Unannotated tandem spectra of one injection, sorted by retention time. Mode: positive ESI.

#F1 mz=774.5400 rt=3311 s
# intense [>20%]
385.2974 390.2919
# moderate [5-20%]
184.0664 756.6518
# faint [<5%]
185.1009

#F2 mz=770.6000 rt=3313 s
# intense [>20%]
184.0297 185.0271 727.5079
# moderate [5-20%]
186.0294 629.5988

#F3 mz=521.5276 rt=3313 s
# intense [>20%]
123.1072 125.1190 137.1231 151.1428 165.1649 179.1774 193.1616 465.4329 485.5464 503.5254
# moderate [5-20%]
109.0846 111.0917 127.1181 139.0833 153.1419 191.1796 207.1900 221.1988 233.2373 249.2514 309.3147 361.3767 461.4795 475.5723 477.5266 504.5198
# faint [<5%]
317.3021 319.3427 359.2947 365.4090 393.4718 443.5333

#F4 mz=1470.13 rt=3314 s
# intense [>20%]
734.6758 735.6522 736.6254
# moderate [5-20%]
748.6547 749.6625 750.7493 918.7195 1411.0768

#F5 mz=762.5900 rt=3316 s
# intense [>20%]
184.0223 185.0360
# moderate [5-20%]
186.0303

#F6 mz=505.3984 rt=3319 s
# intense [>20%]
449.3333 487.5381 488.4675
# moderate [5-20%]
179.2155 447.5176 469.4277
# faint [<5%]
123.1134 193.1713 407.4356 445.4894 463.4818

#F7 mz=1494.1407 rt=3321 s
# intense [>20%]
734.5983 760.6180
# moderate [5-20%]
748.6331 774.6511 917.6704 943.6639
# faint [<5%]
1435.0596

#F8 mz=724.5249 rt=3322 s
# intense [>20%]
361.3419 364.2735
# moderate [5-20%]
668.3694 706.5511

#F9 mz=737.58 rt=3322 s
# intense [>20%]
184.0576 185.0629 186.0746
# faint [<5%]
187.0529

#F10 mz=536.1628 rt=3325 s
# intense [>20%]
149.0445 281.0504 299.0611 415.0357
# moderate [5-20%]
147.0653 167.0550 221.0839 223.0631 326.9652 341.0170 344.9756 359.0274
# faint [<5%]
239.0946

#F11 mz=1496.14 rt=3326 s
# intense [>20%]
734.6918 735.6776 736.6510 760.7350 761.7151 762.6793
# moderate [5-20%]
748.6757 749.6647 750.6880 774.7502 775.7223 776.7130 918.7402 944.7847 1437.0765

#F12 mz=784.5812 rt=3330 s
# intense [>20%]
184.0781 724.6129
# moderate [5-20%]
600.5847 725.6042
# faint [<5%]
723.6464

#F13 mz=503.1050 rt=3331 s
# intense [>20%]
147.0654 149.0446 221.0840 281.0505 299.0612 326.9651 344.9758 415.0357
# moderate [5-20%]
167.0550 239.0944 341.0173 359.0282
# faint [<5%]
233.1168

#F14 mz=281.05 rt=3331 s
# intense [>20%]
265.0192 281.0504
# moderate [5-20%]
266.9984
# faint [<5%]
248.9874 266.0191

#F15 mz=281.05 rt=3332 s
# intense [>20%]
206.2511 207.1184 221.2227 263.3073
# moderate [5-20%]
149.1158 157.1584 179.1835 197.2453 211.2021 246.2925
# faint [<5%]
165.1874 193.1936 196.1977

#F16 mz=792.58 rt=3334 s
# intense [>20%]
184.0380 607.5894 651.5541 734.5920
# moderate [5-20%]
526.3395 606.6982
# faint [<5%]
552.3799 732.5193

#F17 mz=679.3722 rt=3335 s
# intense [>20%]
322.0473 323.3337 623.4636 661.7261 662.4235
# moderate [5-20%]
660.7061

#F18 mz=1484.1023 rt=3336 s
# intense [>20%]
716.7817 718.3192 719.5393 750.8350 760.6652 761.8138 766.5095 767.7746 768.6671 769.6371 780.5009 781.7192 792.6311 807.6781 1125.6384 1468.8906
# moderate [5-20%]
527.1024 528.2781 573.6422 602.7894 706.6827 708.0591 731.6725 753.6697 782.6494 858.6688 871.9390 887.3625 907.7174 938.5106 992.7211 1003.6716 1064.9801 1126.9993 1380.2126 1466.6481

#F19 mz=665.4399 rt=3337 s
# intense [>20%]
609.4844 647.5492
# moderate [5-20%]
553.4644 607.6847 608.5136 648.6098
# faint [<5%]
336.1103 630.7438

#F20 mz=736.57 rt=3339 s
# intense [>20%]
184.0729 185.0764
# moderate [5-20%]
186.0772

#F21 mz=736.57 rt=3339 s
# intense [>20%]
184.0979 185.1009
# moderate [5-20%]
186.1056

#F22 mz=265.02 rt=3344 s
# intense [>20%]
265.0194
# faint [<5%]
248.9868 249.9953

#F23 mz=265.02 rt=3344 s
# intense [>20%]
247.2977
# moderate [5-20%]
135.1052 149.0879 151.1497 169.1853 177.2286 181.2353 191.2225 205.1095 223.1913
# faint [<5%]
137.1457 165.2044 203.2329

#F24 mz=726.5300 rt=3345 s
# intense [>20%]
362.3332 363.3685 364.3303 365.2805 366.2474 708.6165
# moderate [5-20%]
361.3179 585.5103 707.6238

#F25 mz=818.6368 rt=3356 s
# intense [>20%]
184.0609 633.6584 677.5451 760.6225
# moderate [5-20%]
552.4432 759.5880

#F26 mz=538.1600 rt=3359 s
# intense [>20%]
147.0652 149.0445 151.0413 281.0506 282.0508 283.0476 299.0610 300.0605 301.0582 346.9734 417.0339
# moderate [5-20%]
150.0435 167.0550 221.0837 223.0641 225.0590 326.9643 327.9635 328.9620 341.0157 342.0159 343.0144 344.9761 345.9748 357.0672 359.0281 360.0296 361.0255 415.0353 416.0356 505.1035

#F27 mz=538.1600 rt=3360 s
# intense [>20%]
505.0602 521.0580
# moderate [5-20%]
281.0614 283.0575

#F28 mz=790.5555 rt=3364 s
# intense [>20%]
184.0730 185.0765 186.0772
# moderate [5-20%]
187.0810 605.5472

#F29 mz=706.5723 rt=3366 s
# intense [>20%]
184.0224
# moderate [5-20%]
266.2628

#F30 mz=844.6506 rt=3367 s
# intense [>20%]
659.6700
# moderate [5-20%]
184.0562 703.7037 785.6916 786.7240

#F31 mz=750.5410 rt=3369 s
# intense [>20%]
361.3290 364.3144 387.3315 390.3103 732.6339
# moderate [5-20%]
609.5853

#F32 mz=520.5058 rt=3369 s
# intense [>20%]
264.3044 502.5417
# moderate [5-20%]
282.3171 490.5525

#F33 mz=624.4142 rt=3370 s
# intense [>20%]
568.3790 606.7824 607.5391
# moderate [5-20%]
282.2598 343.3071 512.3712 566.6351 567.5176 569.5378 589.6357 605.7811
# faint [<5%]
511.3524

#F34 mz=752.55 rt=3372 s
# intense [>20%]
102.0909 184.1691 302.1955 368.3514 369.3545
# moderate [5-20%]
123.1164 185.1727 303.1987 311.2932 394.3679 651.5291 652.5325
# faint [<5%]
128.1068 202.1068

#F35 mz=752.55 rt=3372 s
# intense [>20%]
302.1864 364.3123 365.3104 368.3647 369.3746 390.3634 391.3209 392.2832 467.3656 611.5786 651.5899 734.6146
# moderate [5-20%]
184.1555 311.2757 361.2864 362.2971 363.3589 366.3362 387.3459 388.3254 389.3323 450.4773 468.3385 568.4886 569.4883 652.6051 733.7983
# faint [<5%]
394.4857 690.6176

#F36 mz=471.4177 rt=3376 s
# intense [>20%]
201.0987
# moderate [5-20%]
173.1140 219.1380 415.3567 453.4269
# faint [<5%]
243.1732

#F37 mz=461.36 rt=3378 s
# intense [>20%]
85.0913 99.1096 141.1418 155.1422 289.1388 303.1360 307.1828 321.2321 443.5146
# moderate [5-20%]
83.1179 149.0187 195.1118 405.4771 442.4605
# faint [<5%]
167.0592

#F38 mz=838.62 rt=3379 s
# intense [>20%]
184.0579 653.6303
# moderate [5-20%]
185.0404 186.0621

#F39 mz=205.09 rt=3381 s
# intense [>20%]
98.8758 98.9255 121.1012 149.1324 169.0569 173.0509 187.1485 192.9801 194.9953 205.0868

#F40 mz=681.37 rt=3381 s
# intense [>20%]
323.2975 324.2925 569.3209 624.5831 625.4221 663.6507 664.3548
# moderate [5-20%]
305.3521 322.1225 325.3401 568.4388
# faint [<5%]
662.2944

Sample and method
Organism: Homo sapiens
Acquired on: LTQ Orbitrap Velos
Preparation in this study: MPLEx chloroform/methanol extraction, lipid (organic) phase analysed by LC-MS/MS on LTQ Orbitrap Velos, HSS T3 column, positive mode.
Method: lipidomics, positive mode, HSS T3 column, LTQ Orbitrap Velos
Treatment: icMERS-CoV infection
Material: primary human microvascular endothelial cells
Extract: MPLEx chloroform phase (lipids)
Time: 48 h
Dataset: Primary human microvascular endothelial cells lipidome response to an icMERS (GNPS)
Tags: omics, lipidomics, MERS-CoV
